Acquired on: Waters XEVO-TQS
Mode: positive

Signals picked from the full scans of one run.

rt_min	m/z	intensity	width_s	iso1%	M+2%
4.01	760.747	9.8e6	28	-	-
4.06	139.881	4.3e7	199	-	-
4.06	139.625	3.3e7	209	-	-
4.06	139.561	2.6e7	196	-	-
4.06	180.663	2.2e7	244	-	-
4.06	262.992	1.6e7	89	-	-
4.06	268.818	1.3e7	136	-	-
4.06	144.555	1.0e7	32	-	-
4.06	344.934	1.0e7	38	-	-
4.11	139.945	4.4e7	193	-	-
4.11	140.009	4.4e7	202	-	-
4.11	140.137	4.2e7	190	-	-
4.11	139.689	3.7e7	193	-	-
4.11	180.855	2.8e7	234	-	-
4.11	181.111	2.8e7	263	-	-
4.11	180.919	2.7e7	209	-	-
4.11	181.303	1.9e7	259	-	-
4.11	262.928	1.6e7	82	-	-
4.11	263.120	1.5e7	79	-	-
4.11	180.535	1.5e7	171	-	-
4.11	263.184	1.4e7	70	-	-
4.11	144.619	1.4e7	155	-	-
4.11	268.754	1.3e7	136	-	-
4.11	344.998	1.1e7	22	-	-
4.11	362.858	1.0e7	63	-	-
4.17	139.753	3.8e7	212	-	-
4.17	180.791	2.6e7	221	-	-
4.17	180.727	2.5e7	247	-	-
4.17	262.736	1.6e7	82	-	-
4.17	139.497	1.4e7	95	-	-
4.17	263.056	1.4e7	92	-	-
4.17	268.882	1.3e7	127	-	-
4.17	344.870	1.1e7	38	-	-
4.17	267.410	1.1e7	25	-	-
4.22	180.983	3.2e7	240	-	-
4.22	181.047	2.9e7	253	-	-
4.22	270.034	2.7e7	285	-	-
4.22	181.239	2.4e7	193	-	-
4.22	262.864	1.6e7	98	-	-
4.22	262.800	1.5e7	95	-	-
4.22	262.608	1.5e7	76	-	-
4.22	358.825	1.5e7	269	-	-
4.22	356.841	1.5e7	177	-	-
4.22	263.248	1.3e7	32	-	-
4.22	345.062	9.7e6	25	-	-
4.27	181.175	3.2e7	209	-	-
4.27	145.003	1.7e7	190	-	-
4.27	144.875	1.5e7	209	-	-
4.27	144.683	1.4e7	165	-	-
4.27	268.562	1.4e7	209	-	-
4.27	262.544	1.3e7	44	-	-
4.27	269.202	1.2e7	101	-	-
4.27	181.367	1.1e7	73	-	-
4.27	262.480	9.9e6	44	-	-
4.32	269.842	2.5e7	291	-	-
4.32	269.010	1.4e7	142	-	-
4.38	145.067	1.6e7	231	-	-
4.38	145.131	1.6e7	193	-	-
4.38	570.259	1.0e7	32	-	-
4.38	349.351	9.2e6	22	-	-
4.43	145.195	1.5e7	168	-	-
4.43	359.594	1.3e7	108	-	-
4.43	357.033	1.2e7	111	-	-
4.48	128.613	1.5e7	89	-	-
4.48	356.585	1.2e7	139	-	-
4.48	799.151	1.1e7	193	-	-
4.54	129.061	1.8e7	133	-	-
4.54	128.741	1.8e7	108	-	-
4.54	128.933	1.8e7	136	-	-
4.54	128.677	1.7e7	104	-	-
4.54	356.969	1.5e7	164	-	-
4.59	269.458	1.6e7	288	-	-
4.59	144.555	1.2e7	38	-	-
4.59	129.253	1.1e7	47	-	-
4.59	542.030	1.1e7	114	-	-
4.64	128.869	1.7e7	127	-	-
4.64	799.343	9.7e6	32	-	-
4.69	128.997	1.9e7	120	-	-
4.69	128.805	1.7e7	117	-	-
4.69	358.697	1.6e7	263	-	-
4.69	356.905	1.3e7	161	-	-
4.69	686.499	9.1e6	25	-	-
4.75	359.082	1.3e7	168	-	-
4.80	129.189	1.5e7	85	-	-
4.80	128.549	1.0e7	41	-	-
4.85	269.714	2.5e7	291	-	-
4.85	269.586	2.2e7	323	-	-
4.85	334.756	1.1e7	60	-	-
4.90	269.906	2.8e7	285	-	-
4.90	129.125	1.5e7	120	-	-
4.96	798.895	1.2e7	171	-	-
5.01	799.215	1.2e7	60	-	-
5.01	356.521	1.1e7	38	-	-
5.01	349.159	1.1e7	19	-	-
5.06	356.713	1.3e7	117	-	-
5.12	798.959	1.2e7	218	-	-
5.12	357.097	1.1e7	63	-	-
5.12	799.279	1.1e7	41	-	-
5.12	356.457	9.9e6	22	-	-
5.12	326.305	8.7e6	25	-	-
5.17	356.649	1.3e7	146	-	-
5.17	798.703	1.2e7	155	-	-
5.17	798.831	1.2e7	142	-	-
5.17	799.087	1.2e7	114	-	-
5.17	402.483	8.8e6	41	-	-
5.22	358.761	1.6e7	256	-	-
5.22	358.953	1.4e7	234	-	-
5.22	356.777	1.4e7	187	-	-
5.22	359.146	1.2e7	38	-	-
5.22	542.094	1.1e7	95	-	-
5.22	570.323	1.0e7	19	-	-
5.22	460.480	9.3e6	22	-	-
5.27	710.182	9.4e6	25	-	-
5.33	358.313	1.3e7	98	-	-
5.38	459.967	9.2e6	16	-	-
5.43	358.377	1.4e7	266	-	-
5.43	686.691	1.2e7	89	-	-
5.59	686.307	1.5e7	196	-	-
5.59	833.586	1.3e7	177	-	-
5.59	709.990	1.1e7	19	-	-
5.59	834.226	1.0e7	35	-	-
5.59	686.883	1.0e7	54	-	-
5.64	798.767	1.3e7	177	-	-
5.64	798.639	1.2e7	174	-	-
5.64	610.265	1.2e7	123	-	-
5.64	686.819	1.1e7	19	-	-
5.64	577.876	1.0e7	41	-	-
5.64	687.075	9.4e6	32	-	-
5.75	358.569	1.5e7	275	-	-
5.75	359.018	1.5e7	247	-	-
5.75	834.162	1.2e7	114	-	-
5.75	609.625	1.2e7	174	-	-
5.75	268.434	1.1e7	51	-	-
5.75	356.713	1.0e7	28	-	-
5.75	516.426	1.0e7	22	-	-
5.80	179.318	1.7e7	282	-	-
5.80	710.246	1.2e7	38	-	-
5.80	799.599	9.8e6	19	-	-
5.85	139.497	1.3e7	63	-	-
5.85	534.477	1.0e7	38	-	-
5.91	358.441	1.4e7	351	-	-
5.91	799.023	1.3e7	225	-	-
5.91	401.907	1.0e7	44	-	-
5.91	445.949	9.2e6	28	-	-
5.96	267.986	3.3e7	304	-	-
5.96	358.633	1.4e7	256	-	-
5.96	760.939	1.4e7	218	-	-
5.96	402.099	1.3e7	44	-	-
6.01	267.922	3.3e7	307	-	-
6.01	267.794	3.3e7	291	-	-
6.06	270.098	2.4e7	291	-	-
6.06	761.003	1.3e7	180	-	-
6.06	833.778	1.3e7	199	-	-
6.06	610.009	1.2e7	168	-	-
6.06	686.627	1.2e7	41	-	-
6.06	267.410	1.1e7	101	-	-
6.06	459.903	9.8e6	22	-	-
6.12	761.195	1.2e7	95	-	-
6.12	798.447	1.1e7	66	-	-
6.12	666.336	1.0e7	35	-	-
6.17	686.819	1.1e7	54	-	-
6.17	686.947	1.1e7	92	-	-
6.17	144.875	9.7e6	16	-	-
6.22	269.522	2.0e7	285	-	-
6.22	358.890	1.5e7	256	-	-
6.22	760.619	1.4e7	206	-	-
6.22	686.755	1.1e7	66	-	-
6.27	686.435	1.3e7	142	-	-
6.27	761.067	1.3e7	152	-	-
6.27	761.131	1.3e7	114	-	-
6.33	760.747	1.4e7	161	-	-
6.33	686.499	1.2e7	120	-	-
6.33	834.098	1.2e7	98	-	-
6.33	761.323	9.6e6	70	-	-
6.38	269.650	2.3e7	294	-	-
6.38	358.505	1.5e7	348	-	-
6.38	760.683	1.4e7	193	-	-
6.38	686.371	1.4e7	161	-	-
6.38	757.355	1.3e7	142	-	-
6.38	686.563	1.0e7	16	-	-
6.38	516.106	1.0e7	32	-	-
6.43	269.778	2.5e7	285	-	-
6.43	402.355	1.4e7	256	-	-
6.43	798.575	1.3e7	196	-	-
6.43	253.133	1.0e7	22	-	-
6.43	534.477	9.9e6	16	-	-
6.54	179.126	2.2e7	348	-	-
6.54	178.550	1.2e7	85	-	-
6.54	831.474	1.1e7	136	-	-
6.59	179.254	2.1e7	310	-	-
6.59	267.474	1.6e7	354	-	-
6.59	760.555	1.6e7	247	-	-
6.59	760.811	1.5e7	221	-	-
6.59	402.163	1.3e7	263	-	-
6.59	401.971	1.0e7	22	-	-
6.59	761.387	9.8e6	22	-	-
6.64	798.511	1.1e7	152	-	-
6.64	683.362	1.1e7	63	-	-
6.70	609.689	1.2e7	22	-	-
6.70	542.350	1.1e7	63	-	-
